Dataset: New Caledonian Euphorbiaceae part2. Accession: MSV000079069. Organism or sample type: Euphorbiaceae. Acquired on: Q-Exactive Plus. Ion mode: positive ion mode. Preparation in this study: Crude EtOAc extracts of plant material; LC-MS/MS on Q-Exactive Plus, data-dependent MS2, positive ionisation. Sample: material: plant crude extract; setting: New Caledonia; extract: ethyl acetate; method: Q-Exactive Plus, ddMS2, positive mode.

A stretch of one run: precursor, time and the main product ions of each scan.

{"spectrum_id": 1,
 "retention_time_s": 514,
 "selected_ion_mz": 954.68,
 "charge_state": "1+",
 "mass_to_charge": [953.6760, 954.6791],
 "h": [940, 999]}

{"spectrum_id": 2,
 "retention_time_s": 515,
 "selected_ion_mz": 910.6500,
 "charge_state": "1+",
 "mass_to_charge": [63.9859, 910.6523],
 "h": [13, 999]}

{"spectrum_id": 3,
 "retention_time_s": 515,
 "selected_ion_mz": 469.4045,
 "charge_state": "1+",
 "mass_to_charge": [55.0550, 57.0707, 67.0550, 69.0706, 81.0705, 83.0861, 93.0704, 95.0861, 97.1017, 105.0704, 107.0860, 109.1016, 115.0757, 119.0859, 121.1015, 123.1171, 125.0964, 129.0911, 133.1014, 135.1171, 137.1327, 147.1171, 149.0961, 149.1327, 157.1225, 159.1165, 161.1328, 163.1120, 163.1485, 173.1326, 175.1484, 177.1280, 177.1640, 181.1227, 189.1640, 217.1953],
 "h": [360, 208, 152, 553, 529, 471, 229, 857, 853, 161, 689, 999, 156, 300, 821, 782, 302, 139, 425, 569, 204, 422, 155, 469, 166, 142, 338, 167, 292, 111, 219, 109, 133, 113, 158, 136]}

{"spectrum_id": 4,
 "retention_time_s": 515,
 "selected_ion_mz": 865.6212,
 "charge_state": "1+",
 "mass_to_charge": [865.6207],
 "h": [999]}

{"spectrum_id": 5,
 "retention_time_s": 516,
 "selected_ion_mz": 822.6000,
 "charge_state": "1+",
 "mass_to_charge": [821.5957, 822.5990],
 "h": [967, 999]}

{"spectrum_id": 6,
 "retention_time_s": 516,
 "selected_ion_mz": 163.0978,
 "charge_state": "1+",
 "mass_to_charge": [54.0346, 68.0500, 80.0376, 81.0453, 82.0532, 83.0610, 93.0452, 93.0703, 95.0608, 97.0765, 107.0608, 107.0861, 108.0562, 110.0715, 113.9642, 120.0561, 121.0641, 121.0763, 121.1014, 122.0716, 123.0805, 136.0871, 140.0819, 146.0713, 163.0979],
 "h": [864, 32, 23, 692, 41, 24, 20, 20, 127, 46, 29, 53, 21, 27, 44, 44, 79, 50, 24, 998, 62, 430, 55, 50, 999]}

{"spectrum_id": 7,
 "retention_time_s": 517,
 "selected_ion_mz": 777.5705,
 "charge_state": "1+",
 "mass_to_charge": [81.0705, 95.0862, 107.0863, 109.1018, 135.1174, 151.0758, 777.5704],
 "h": [10, 6, 7, 5, 6, 9, 999]}

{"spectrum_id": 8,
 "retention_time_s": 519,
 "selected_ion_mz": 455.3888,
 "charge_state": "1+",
 "mass_to_charge": [55.0549, 57.0706, 67.0549, 69.0705, 71.0861, 81.0704, 83.0860, 93.0703, 95.0859, 97.1016, 105.0703, 107.0859, 109.1015, 111.1172, 119.0857, 121.1013, 123.1170, 133.1012, 135.1169, 137.1325, 145.1015, 147.1168, 149.1325, 151.1482, 153.0910, 159.1169, 161.1325, 163.1481, 167.1065, 173.1325, 175.1483, 177.1639, 187.1480, 189.1635, 203.1793, 217.1947],
 "h": [291, 212, 230, 769, 124, 604, 459, 333, 961, 282, 206, 791, 978, 104, 266, 999, 933, 370, 552, 246, 99, 404, 415, 219, 186, 118, 392, 631, 174, 90, 379, 154, 98, 188, 99, 143]}

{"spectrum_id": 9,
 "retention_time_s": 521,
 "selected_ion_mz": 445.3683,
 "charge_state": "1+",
 "mass_to_charge": [55.0550, 57.0706, 67.0548, 69.0705, 71.0861, 81.0704, 83.0860, 85.1017, 93.0704, 95.0860, 97.0654, 97.1016, 107.0858, 109.1015, 111.0806, 111.1173, 121.1015, 123.0807, 123.1169, 135.1168, 137.0601, 139.0754, 149.0963, 149.1325, 151.0753, 163.1482, 164.0711, 165.0546, 165.0911, 175.1119, 177.0911, 177.1644, 189.1270, 203.1064, 307.3012, 417.3723],
 "h": [200, 549, 160, 809, 344, 474, 610, 170, 245, 483, 59, 429, 287, 297, 120, 247, 218, 72, 136, 185, 114, 999, 56, 182, 137, 123, 55, 266, 259, 56, 65, 53, 60, 74, 61, 65]}

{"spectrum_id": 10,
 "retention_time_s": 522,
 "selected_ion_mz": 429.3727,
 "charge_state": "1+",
 "mass_to_charge": [55.0549, 57.0706, 67.0548, 69.0705, 71.0861, 81.0704, 83.0861, 85.1018, 93.0704, 95.0859, 97.1017, 107.0857, 109.1014, 111.1170, 119.0858, 121.1013, 123.1169, 133.1011, 135.1171, 137.1327, 145.1014, 147.1173, 149.0960, 149.1329, 157.1010, 159.1167, 163.1118, 163.1481, 165.0911, 173.1323, 175.1119, 253.1952, 311.2947, 393.3525, 411.3626, 429.3730],
 "h": [160, 555, 222, 587, 547, 988, 401, 353, 240, 973, 370, 370, 499, 224, 148, 273, 322, 189, 288, 160, 248, 286, 175, 195, 279, 417, 374, 160, 999, 180, 620, 169, 683, 267, 510, 727]}

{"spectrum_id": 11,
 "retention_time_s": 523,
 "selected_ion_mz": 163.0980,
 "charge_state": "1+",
 "mass_to_charge": [54.0346, 68.0502, 80.0375, 81.0453, 82.0485, 82.0533, 83.0611, 95.0608, 97.0764, 107.0608, 107.0858, 110.0718, 113.9640, 120.0559, 121.0640, 121.0767, 121.1016, 122.0716, 123.0805, 136.0871, 140.0819, 146.0716, 163.0979],
 "h": [899, 26, 36, 755, 21, 39, 29, 116, 41, 26, 37, 29, 53, 49, 74, 59, 21, 999, 67, 480, 50, 46, 994]}

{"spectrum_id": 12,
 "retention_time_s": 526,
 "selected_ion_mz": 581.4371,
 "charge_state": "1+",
 "mass_to_charge": [55.0552, 69.0708, 79.0549, 81.0706, 89.0605, 91.0552, 93.0706, 95.0861, 105.0704, 107.0861, 109.1017, 111.0811, 117.0701, 119.0861, 121.1016, 131.0860, 133.1016, 135.1173, 137.0965, 143.0862, 145.1017, 147.1173, 157.1015, 159.1171, 169.1015, 171.1169, 173.1330, 181.1020, 183.1167, 185.1332, 195.1175, 197.1332, 199.1482, 209.1330, 211.1483, 221.1334],
 "h": [205, 210, 193, 544, 133, 149, 574, 390, 921, 601, 380, 177, 126, 999, 774, 338, 761, 265, 222, 287, 972, 494, 493, 336, 234, 282, 266, 126, 198, 183, 139, 208, 136, 249, 157, 127]}

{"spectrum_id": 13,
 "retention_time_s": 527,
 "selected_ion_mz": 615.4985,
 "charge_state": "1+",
 "mass_to_charge": [55.0549, 57.0706, 63.9566, 67.0547, 69.0705, 71.0860, 79.0547, 81.0704, 83.0860, 85.1017, 89.0601, 93.0703, 95.0859, 97.1013, 105.0703, 107.0858, 109.1014, 119.0857, 121.1013, 123.1167, 131.0855, 133.0860, 133.1012, 135.1169, 137.1326, 145.1009, 147.1168, 149.1323, 157.1011, 159.1171, 161.1324, 163.1483, 171.1164, 173.1321, 175.1482, 187.1487],
 "h": [132, 234, 322, 394, 342, 133, 227, 613, 297, 89, 999, 346, 630, 155, 222, 333, 399, 310, 392, 162, 192, 280, 263, 278, 87, 265, 208, 178, 94, 183, 219, 112, 85, 156, 123, 116]}

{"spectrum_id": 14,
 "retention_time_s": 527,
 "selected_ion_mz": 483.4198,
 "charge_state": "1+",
 "mass_to_charge": [55.0550, 57.0706, 67.0547, 69.0705, 71.0862, 81.0703, 83.0860, 89.0601, 93.0702, 95.0859, 97.1016, 105.0700, 107.0859, 109.1014, 119.0859, 121.1013, 123.1167, 125.0964, 133.0861, 133.1011, 135.0805, 135.1167, 137.1323, 145.1011, 147.1167, 149.0960, 149.1324, 161.1326, 163.1115, 163.1481, 175.1482, 187.1477, 189.1637, 218.0544, 219.1741, 399.2885],
 "h": [243, 277, 124, 404, 214, 513, 604, 999, 219, 824, 534, 119, 499, 857, 254, 610, 455, 204, 310, 291, 137, 380, 174, 118, 378, 130, 341, 186, 138, 145, 125, 119, 572, 201, 260, 124]}

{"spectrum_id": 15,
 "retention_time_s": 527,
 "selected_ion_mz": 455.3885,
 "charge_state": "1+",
 "mass_to_charge": [55.0549, 57.0706, 67.0549, 69.0705, 81.0704, 83.0860, 93.0703, 95.0860, 97.1016, 105.0702, 107.0858, 109.1015, 111.1171, 119.0856, 121.1014, 123.1170, 133.1013, 135.1169, 137.1326, 147.1168, 149.0961, 149.1325, 153.0911, 159.1169, 161.1325, 163.1115, 163.1481, 167.1064, 173.1329, 175.1480, 177.1633, 181.1225, 189.1636, 195.1372, 217.1951, 245.2269],
 "h": [269, 255, 135, 488, 490, 420, 243, 999, 457, 117, 544, 827, 78, 227, 553, 846, 283, 392, 189, 329, 128, 360, 103, 88, 340, 80, 269, 195, 82, 254, 99, 141, 152, 101, 90, 84]}

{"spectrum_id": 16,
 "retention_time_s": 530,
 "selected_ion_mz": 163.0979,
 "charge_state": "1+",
 "mass_to_charge": [54.0346, 68.0500, 80.0374, 81.0452, 82.0531, 83.0609, 95.0608, 97.0763, 107.0609, 107.0860, 110.0717, 113.9638, 120.0557, 121.0639, 121.0762, 122.0715, 123.0804, 136.0870, 137.0909, 140.0820, 146.0714, 163.0978],
 "h": [834, 28, 24, 679, 45, 31, 127, 46, 28, 41, 21, 71, 41, 85, 53, 999, 58, 472, 21, 55, 42, 992]}

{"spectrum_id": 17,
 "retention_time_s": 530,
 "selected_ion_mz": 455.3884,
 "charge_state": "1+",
 "mass_to_charge": [55.0549, 57.0705, 67.0548, 69.0705, 79.0547, 81.0704, 83.0859, 93.0704, 95.0860, 97.1018, 105.0703, 107.0859, 109.1014, 119.0858, 121.1014, 123.1169, 125.0961, 133.1014, 135.1169, 137.1326, 145.1011, 147.1166, 149.1324, 153.0915, 159.1165, 161.1323, 163.1481, 167.1065, 173.1325, 175.1484, 177.1639, 187.1478, 189.1641, 195.1379, 201.1646, 203.1790],
 "h": [284, 207, 175, 607, 74, 696, 445, 331, 999, 374, 264, 688, 909, 400, 718, 920, 76, 395, 458, 181, 154, 388, 397, 66, 193, 363, 219, 155, 148, 261, 197, 75, 185, 78, 80, 200]}

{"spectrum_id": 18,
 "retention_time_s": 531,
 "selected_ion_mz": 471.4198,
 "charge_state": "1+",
 "mass_to_charge": [55.0550, 57.0706, 67.0548, 69.0705, 71.0862, 81.0704, 83.0860, 93.0702, 95.0859, 97.0650, 97.1016, 105.0700, 107.0858, 109.1015, 111.1171, 115.0755, 119.0863, 121.1013, 123.1170, 125.0959, 129.0911, 133.1012, 135.0801, 135.1168, 137.1324, 147.1167, 149.0961, 149.1326, 151.1117, 151.1480, 161.1323, 163.1117, 163.1483, 175.1477, 177.1640, 189.1638],
 "h": [310, 222, 177, 610, 67, 614, 309, 379, 974, 144, 348, 124, 673, 999, 67, 191, 210, 689, 711, 52, 120, 383, 115, 652, 201, 289, 56, 499, 122, 52, 207, 138, 339, 144, 215, 137]}

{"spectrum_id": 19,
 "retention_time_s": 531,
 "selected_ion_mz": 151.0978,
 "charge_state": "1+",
 "mass_to_charge": [56.0502, 58.0660, 59.0611, 67.0297, 68.0331, 68.0501, 69.0453, 70.0657, 81.0452, 81.0705, 82.0656, 83.0609, 84.0561, 85.0767, 93.0453, 94.0655, 95.0610, 95.0860, 96.0812, 97.0765, 107.0607, 108.0561, 109.0641, 109.0765, 110.0716, 111.0557, 111.0794, 112.0828, 122.0715, 123.0808, 123.0919, 124.0871, 133.0761, 134.0713, 135.0918, 151.0977],
 "h": [37, 23, 21, 52, 16, 114, 119, 26, 31, 24, 59, 97, 58, 17, 31, 24, 45, 42, 14, 43, 35, 23, 23, 161, 537, 19, 670, 17, 49, 23, 33, 180, 19, 137, 50, 999]}

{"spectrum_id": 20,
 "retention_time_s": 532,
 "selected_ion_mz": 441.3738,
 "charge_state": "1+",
 "mass_to_charge": [55.0549, 57.0705, 67.0549, 69.0705, 81.0704, 83.0860, 93.0703, 95.0860, 97.1015, 105.0704, 107.0858, 109.1015, 111.1171, 119.0857, 121.1013, 123.1171, 133.1013, 135.1169, 137.1324, 147.1170, 149.1325, 153.0909, 161.1328, 163.1479, 167.1066, 175.1484, 177.1635, 179.1070, 189.1640, 191.1797, 203.1794, 205.1951, 217.1951, 231.2098, 245.2263, 303.2324],
 "h": [88, 71, 91, 533, 319, 177, 174, 976, 137, 81, 421, 999, 179, 182, 470, 342, 255, 338, 260, 304, 435, 97, 176, 208, 133, 182, 102, 74, 156, 109, 116, 329, 135, 106, 72, 74]}

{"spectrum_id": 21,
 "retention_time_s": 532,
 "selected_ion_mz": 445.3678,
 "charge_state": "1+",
 "mass_to_charge": [55.0550, 57.0706, 67.0549, 69.0706, 71.0862, 81.0705, 83.0861, 85.1017, 93.0704, 95.0860, 97.1016, 107.0859, 109.1016, 111.0808, 111.1171, 121.1015, 123.1170, 135.1170, 137.0596, 137.1320, 139.0755, 149.0965, 149.1324, 151.0754, 163.1483, 165.0547, 165.0911, 167.0702, 175.1114, 177.0910, 179.0703, 181.0864, 189.1267, 193.0858, 203.1068, 403.3560],
 "h": [261, 659, 136, 811, 432, 482, 642, 215, 220, 495, 463, 323, 295, 116, 251, 179, 151, 198, 210, 74, 999, 155, 154, 219, 127, 336, 261, 65, 86, 881, 328, 103, 78, 76, 157, 112]}

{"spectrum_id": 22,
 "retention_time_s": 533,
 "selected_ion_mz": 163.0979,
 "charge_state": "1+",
 "mass_to_charge": [54.0346, 56.0502, 68.0502, 80.0372, 81.0452, 82.0531, 83.0609, 95.0607, 97.0763, 107.0606, 107.0857, 109.0763, 110.0716, 113.9640, 120.0557, 121.0635, 121.0761, 122.0714, 123.0805, 136.0869, 140.0817, 146.0715, 163.0977],
 "h": [881, 22, 23, 29, 699, 42, 29, 101, 47, 22, 26, 21, 20, 86, 31, 73, 58, 999, 57, 521, 50, 34, 974]}

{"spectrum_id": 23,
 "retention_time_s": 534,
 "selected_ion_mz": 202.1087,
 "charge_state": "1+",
 "mass_to_charge": [79.0295, 93.0451, 95.0607, 119.0605, 120.0558, 121.0640, 134.0716, 145.1013, 159.1164, 161.0822, 162.0887, 175.0978, 179.0924, 202.1090],
 "h": [59, 65, 24, 35, 157, 40, 45, 28, 30, 999, 44, 37, 64, 173]}

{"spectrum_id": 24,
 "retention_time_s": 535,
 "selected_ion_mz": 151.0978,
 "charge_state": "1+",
 "mass_to_charge": [56.0502, 58.0658, 59.0611, 67.0297, 68.0501, 69.0454, 70.0658, 81.0451, 82.0657, 83.0609, 84.0562, 85.0767, 93.0451, 94.0658, 95.0609, 95.0861, 96.0562, 97.0764, 107.0608, 108.0561, 108.0812, 109.0765, 110.0717, 110.0835, 111.0795, 112.0828, 122.0715, 123.0667, 123.0807, 123.0920, 124.0872, 133.0759, 134.0713, 135.0917, 151.0977],
 "h": [30, 22, 26, 52, 128, 116, 26, 27, 48, 96, 63, 15, 30, 20, 43, 21, 16, 49, 33, 25, 15, 176, 540, 76, 716, 20, 44, 15, 20, 44, 176, 22, 128, 47, 999]}

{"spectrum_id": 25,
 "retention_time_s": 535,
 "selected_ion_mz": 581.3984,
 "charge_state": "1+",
 "mass_to_charge": [55.0549, 57.0705, 67.0548, 69.0705, 79.0547, 81.0704, 89.0602, 91.0548, 93.0704, 95.0858, 105.0702, 107.0859, 109.1013, 119.0858, 121.1014, 131.0861, 133.1012, 135.1168, 137.0960, 143.0859, 145.1013, 147.1171, 149.0958, 157.1012, 159.1164, 167.1067, 169.1015, 171.1171, 173.1324, 183.1164, 195.1168, 197.1319, 209.1326, 215.1430, 233.1536, 299.2011],
 "h": [125, 164, 125, 171, 136, 376, 216, 125, 557, 245, 497, 405, 228, 532, 999, 200, 389, 145, 139, 170, 433, 251, 216, 407, 223, 559, 150, 191, 147, 174, 121, 183, 122, 180, 768, 153]}

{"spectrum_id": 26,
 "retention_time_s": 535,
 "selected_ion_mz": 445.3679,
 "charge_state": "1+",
 "mass_to_charge": [55.0186, 55.0550, 57.0706, 67.0549, 69.0706, 71.0862, 79.0546, 81.0704, 83.0497, 83.0860, 85.1017, 93.0704, 95.0860, 97.0652, 97.1017, 107.0859, 109.1013, 111.0807, 111.1172, 121.1017, 123.1172, 135.1172, 137.0599, 139.0754, 149.0957, 149.1327, 151.0754, 163.1484, 165.0547, 165.0911, 177.0914, 177.1639, 193.0862, 203.1075, 217.1222, 307.2992],
 "h": [67, 217, 451, 141, 773, 370, 31, 475, 44, 615, 224, 208, 480, 39, 361, 310, 288, 126, 253, 196, 167, 186, 84, 999, 42, 211, 151, 125, 223, 245, 89, 36, 72, 35, 32, 45]}

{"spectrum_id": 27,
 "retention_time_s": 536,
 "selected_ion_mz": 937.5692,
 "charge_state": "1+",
 "mass_to_charge": [69.0704, 404.1974, 485.2146, 499.2339, 500.2424, 506.2293, 511.2255, 525.2139, 526.2234, 527.2673, 528.2700, 533.2183, 534.2203, 537.2502, 538.2546, 541.2446, 551.2272, 553.2427, 554.2507, 555.2605, 556.2657, 561.2084, 571.2551, 572.2623, 573.2664, 581.2393, 582.2429, 593.2404, 599.2501, 600.2532, 613.2670, 615.2830, 640.2531, 641.2593, 642.2664, 659.2681],
 "h": [47, 65, 44, 105, 110, 44, 76, 40, 43, 149, 71, 147, 40, 728, 167, 150, 55, 35, 46, 400, 91, 54, 891, 999, 137, 245, 83, 94, 765, 202, 50, 100, 54, 154, 49, 82]}

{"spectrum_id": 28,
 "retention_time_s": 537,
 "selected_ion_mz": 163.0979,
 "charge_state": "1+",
 "mass_to_charge": [54.0346, 55.0379, 56.0502, 68.0502, 72.9377, 80.0375, 81.0453, 82.0531, 83.0609, 95.0608, 97.0763, 107.0607, 107.0858, 109.0765, 110.0716, 113.9639, 120.0558, 121.0642, 121.0762, 122.0715, 123.0804, 131.9743, 136.0870, 140.0818, 146.0713, 163.0978],
 "h": [872, 21, 26, 29, 33, 32, 656, 41, 20, 134, 47, 22, 30, 22, 21, 123, 31, 71, 72, 959, 72, 20, 472, 63, 47, 999]}

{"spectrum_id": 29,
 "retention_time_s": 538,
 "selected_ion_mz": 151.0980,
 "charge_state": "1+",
 "mass_to_charge": [56.0503, 58.0660, 59.0612, 64.0233, 64.0270, 67.0298, 68.0332, 68.0502, 69.0455, 70.0659, 81.0454, 82.0658, 83.0610, 84.0563, 93.0454, 94.0656, 95.0609, 95.0860, 96.0814, 97.0767, 107.0609, 108.0567, 108.0813, 109.0767, 110.0719, 110.0838, 111.0556, 111.0797, 112.0830, 122.0716, 123.0921, 124.0873, 133.0757, 134.0716, 135.0919, 151.0980],
 "h": [31, 28, 16, 25, 18, 64, 22, 123, 112, 30, 34, 56, 99, 62, 37, 26, 42, 20, 16, 58, 37, 19, 17, 158, 554, 72, 16, 719, 21, 40, 40, 181, 23, 139, 55, 999]}

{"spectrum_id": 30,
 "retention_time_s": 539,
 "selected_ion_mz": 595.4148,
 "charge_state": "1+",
 "mass_to_charge": [57.0707, 67.0551, 69.0708, 79.0550, 81.0707, 89.0605, 91.0550, 93.0706, 95.0863, 105.0705, 107.0862, 109.1018, 117.0707, 119.0861, 121.1018, 131.0860, 133.1016, 135.1173, 143.0859, 145.1017, 147.1172, 157.1017, 159.1172, 169.1018, 171.1174, 173.1330, 183.1175, 185.1330, 195.1173, 197.1328, 199.1485, 207.1174, 209.1330, 211.1487, 221.1331, 223.1487],
 "h": [105, 154, 174, 201, 355, 182, 218, 651, 400, 596, 630, 310, 122, 999, 658, 656, 459, 142, 351, 798, 263, 540, 415, 247, 336, 521, 227, 219, 229, 284, 214, 113, 255, 174, 133, 131]}
